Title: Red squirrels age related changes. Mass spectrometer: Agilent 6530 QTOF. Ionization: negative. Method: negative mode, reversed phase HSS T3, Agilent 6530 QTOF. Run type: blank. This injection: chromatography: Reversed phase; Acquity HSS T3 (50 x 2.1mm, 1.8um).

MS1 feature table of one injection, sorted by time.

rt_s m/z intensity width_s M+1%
1380 588.288 1.3e3 5 -
1380 569.476 7.0e3 7 40
1380 431.184 3.4e3 3 -
1380 576.312 2.5e3 6 -
1380 574.305 1.9e3 8 -
1380 598.450 1.6e3 4 -
1380 658.389 1.5e3 6 -
1381 429.181 3.0e3 5 -
1381 575.310 1.3e3 6 -
1382 576.471 6.5e3 15 -
1382 393.291 2.3e3 6 -
1382 523.297 1.4e3 4 -
1383 337.236 2.2e3 5 -
1383 834.548 2.1e3 4 -
1383 369.174 1.4e3 3 -
1383 620.335 1.4e3 9 -
1383 613.447 5.7e3 4 -
1384 437.363 4.4e3 6 31
1384 421.363 3.1e3 5 29
1384 691.403 2.6e3 4 -
1384 674.409 2.3e3 9 -
1384 426.165 1.9e3 2 -
1384 343.240 1.6e3 3 -
1384 591.677 1.4e3 4 -
1384 681.422 1.4e3 7 -
1384 676.405 5.6e3 9 -
1384 409.369 3.0e3 4 31
1384 675.411 2.3e3 7 -
1384 692.401 2.3e3 7 -
1384 375.253 2.0e3 3 -
1384 684.428 2.0e3 8 -
1384 445.341 2.0e3 4 -
1384 536.404 1.5e3 6 -
1385 683.443 4.9e3 8 -
1385 677.416 3.4e3 7 -
1385 673.413 3.0e3 7 -
1385 678.406 2.9e3 4 -
1385 712.380 2.7e3 4 62
1385 687.380 2.3e3 7 -
1385 651.433 2.3e3 7 45
